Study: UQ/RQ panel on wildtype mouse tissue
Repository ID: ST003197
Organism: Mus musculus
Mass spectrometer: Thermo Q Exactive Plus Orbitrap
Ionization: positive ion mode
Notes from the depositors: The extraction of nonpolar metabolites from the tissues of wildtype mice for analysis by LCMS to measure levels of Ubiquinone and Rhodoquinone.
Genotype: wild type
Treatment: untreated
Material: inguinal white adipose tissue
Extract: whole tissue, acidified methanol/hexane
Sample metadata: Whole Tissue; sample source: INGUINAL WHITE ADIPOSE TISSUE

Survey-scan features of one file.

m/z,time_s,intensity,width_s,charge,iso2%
628.5,253,5.3e4,2,1,-
702.3,253,2.5e5,2,-,-
648.5,253,7.4e4,6,1,21
764.6,253,5.6e4,14,1,-
702.2,254,8.4e5,2,1,-
704.2,254,4.7e5,2,1,21
632.4,254,1.6e5,2,1,-
641.4,254,1.2e5,18,1,12
615.4,254,1.2e5,2,1,18
662.0,254,1.1e5,5,1,11
660.4,254,7.7e4,2,-,-
677.5,254,7.1e4,10,-,-
633.5,254,6.8e4,6,-,-
633.0,255,1.0e5,8,-,-
706.5,255,7.4e4,12,-,-
735.5,255,7.2e4,9,1,-
607.4,255,6.4e4,2,1,-
749.1,255,6.2e4,3,-,-
674.5,255,5.7e4,3,1,-
644.5,255,5.1e4,6,-,-
736.0,255,5.1e4,11,-,-
707.0,255,5.1e4,12,-,-
662.0,256,1.3e5,6,1,-
603.5,256,1.1e5,12,1,10
962.6,256,1.0e5,5,1,25
720.5,256,8.6e4,10,-,-
604.0,256,7.6e4,11,-,-
793.6,256,5.3e4,12,-,-
749.6,256,5.1e4,4,-,-
690.5,257,1.9e5,10,1,-
661.5,257,1.8e5,7,1,-
632.5,258,1.5e5,9,-,-
748.6,258,1.6e5,9,1,-
719.5,259,1.7e5,7,-,-
720.0,259,1.4e5,9,1,9
691.0,259,1.3e5,10,1,11
685.4,260,9.1e4,12,1,-
778.6,260,7.9e4,8,1,-
729.4,260,5.8e4,24,1,-
749.1,260,1.3e5,7,1,13
612.6,260,5.4e4,4,-,-
806.6,261,1.0e5,7,1,-
696.5,261,8.8e4,2,1,-
776.2,261,5.1e5,2,1,23
778.2,261,3.1e5,2,1,22
679.5,261,2.1e5,2,-,-
777.6,261,1.4e5,8,-,-
807.1,261,9.2e4,7,1,10
724.5,261,8.5e4,3,1,-
836.1,261,5.9e4,7,-,-
835.6,262,7.3e4,7,1,-
603.5,263,6.2e4,7,1,-
893.7,263,6.8e4,17,-,-
864.6,265,5.4e4,8,-,-
615.5,266,5.6e4,4,-,-
647.4,266,6.6e4,2,-,-
603.5,267,7.0e4,5,-,-
642.5,267,5.5e4,6,-,-
612.6,267,5.1e4,9,-,-
850.3,269,3.6e5,2,1,-
691.5,269,5.6e4,2,-,-
694.6,270,6.4e4,4,-,-
744.6,270,5.7e4,4,-,-
803.6,270,5.1e4,5,-,-
712.5,271,2.0e5,2,1,18
713.5,271,1.2e5,3,1,-
740.5,271,9.3e4,2,1,-
717.4,271,7.3e4,2,1,-
695.4,271,7.0e4,2,1,-
888.6,271,6.7e4,5,-,-
768.5,271,6.2e4,3,1,-
613.5,271,6.1e4,3,-,-
798.6,271,5.8e4,5,-,-
689.5,271,5.1e4,4,-,-
634.5,271,2.4e5,2,1,14
617.5,271,2.0e5,3,1,14
639.5,271,1.8e5,2,1,-
658.5,271,1.7e5,3,1,-
655.5,271,1.1e5,2,1,-
640.5,271,8.5e4,2,-,-
835.6,271,6.8e4,4,-,-
641.5,271,6.4e4,2,-,-
685.6,271,5.2e4,4,-,-
962.8,272,4.0e5,2,1,30
936.8,272,3.2e5,2,1,-
967.7,272,1.8e5,2,1,26
941.7,272,1.7e5,4,1,-
607.4,272,1.5e5,2,1,18
686.6,272,1.5e5,4,1,22
830.6,272,1.3e5,4,1,-
691.5,272,1.2e5,3,-,-
744.6,272,9.8e4,2,1,-
758.6,272,8.4e4,4,1,-
694.6,272,8.4e4,2,1,-
615.6,272,8.1e4,4,-,-
910.7,272,8.0e4,6,-,-
652.5,272,6.5e4,2,1,-
608.4,272,6.4e4,3,1,-
624.4,272,5.9e4,3,1,-
757.6,272,5.7e4,5,-,-
983.7,272,5.6e4,2,1,-
957.7,272,5.2e4,3,-,-
729.6,272,5.1e4,6,-,-
613.5,272,4.9e4,2,-,-
700.6,273,1.2e5,4,1,-
720.6,273,1.2e5,4,1,-
610.6,273,1.1e5,4,1,-
692.5,273,1.1e5,3,1,-
718.6,273,1.0e5,2,-,-
705.5,273,9.9e4,4,-,-
719.6,273,8.4e4,3,-,-
742.6,273,6.9e4,3,1,-
714.6,273,6.6e4,4,-,-
715.6,273,6.4e4,3,-,-
724.6,273,6.2e4,4,1,-
624.6,273,5.8e4,5,-,-
746.6,273,5.6e4,4,1,-
631.5,273,1.1e5,3,1,10
674.5,273,1.1e5,3,1,16
698.6,273,5.6e4,4,1,-
604.5,274,5.0e4,2,1,-
647.5,276,2.4e5,2,1,15
961.8,276,7.8e4,4,-,-
786.6,276,5.6e4,9,-,-
727.5,277,6.3e4,4,-,-
696.6,277,6.2e4,6,-,-
726.6,277,5.8e4,4,-,-
662.6,277,5.2e4,6,-,-
635.5,277,7.6e4,4,-,-
622.0,277,6.1e4,4,1,-
943.7,277,5.5e4,5,-,-
622.5,277,4.9e4,4,-,-
601.5,278,2.6e5,3,1,-
641.5,278,1.7e5,3,1,-
636.6,278,1.6e5,3,1,16
619.5,278,1.5e5,3,1,-
615.5,278,1.1e5,3,1,9
635.0,278,9.7e4,3,1,-
944.7,278,8.8e4,3,-,-
657.5,278,7.6e4,4,-,-
648.0,278,6.4e4,3,1,-
932.7,278,5.6e4,18,-,-
944.2,278,5.5e4,3,-,-
945.2,278,5.3e4,2,-,-
903.7,278,5.1e4,4,1,-
663.5,279,1.5e6,2,-,-
879.7,279,1.3e5,4,1,-
853.7,279,1.2e5,4,1,-
827.6,279,7.7e4,5,-,-
874.7,279,7.6e4,4,1,-
618.6,279,6.8e4,4,-,-
778.7,279,5.2e4,6,1,-
822.7,279,4.9e4,9,-,-
663.5,279,3.7e6,3,1,-
702.6,279,1.2e5,4,1,-
707.5,279,6.1e4,6,-,-
676.5,279,5.0e4,4,1,-
924.3,280,2.1e5,3,1,-
723.5,280,9.9e4,5,-,-
679.5,280,8.7e4,4,-,-
680.5,281,4.8e6,2,1,19
709.5,281,2.5e6,3,1,5
623.4,281,8.6e5,2,1,18
724.5,281,2.8e5,3,1,-
696.5,281,1.8e5,3,1,22
717.4,281,5.3e4,2,-,-
766.5,281,5.3e4,5,1,-
607.4,281,5.4e5,4,1,12
664.5,282,1.1e7,5,1,4
685.4,282,2.8e6,4,1,11
701.4,282,2.2e6,3,1,19
736.5,282,2.0e6,5,1,14
726.5,282,3.3e5,5,1,14
792.6,282,2.3e5,5,-,-
807.4,282,2.1e5,4,1,24
793.6,282,1.9e5,4,1,-
732.9,282,1.8e5,2,1,22
733.4,282,1.8e5,2,1,12
663.7,282,1.5e5,3,1,-
975.8,282,1.4e5,4,1,30
797.4,282,1.4e5,4,1,-
806.4,282,1.2e5,4,-,-
722.5,282,1.2e5,5,-,-
798.4,282,9.6e4,4,1,-
773.6,282,9.6e4,4,-,-
766.4,282,8.1e4,3,1,20
774.6,282,7.7e4,4,-,-
612.6,282,7.4e4,13,1,-
775.6,282,7.1e4,6,1,-
796.4,282,7.0e4,3,1,20
706.5,282,6.0e4,4,-,-
752.9,282,5.2e4,2,1,-
692.4,282,5.0e4,2,-,-
663.5,282,2.1e7,2,1,12
708.5,282,4.9e6,5,-,-
750.5,282,7.3e5,5,1,-
607.4,282,6.7e5,2,1,9
762.6,282,3.3e5,5,1,29
836.6,282,1.8e5,4,1,24
663.2,282,1.3e5,2,1,-
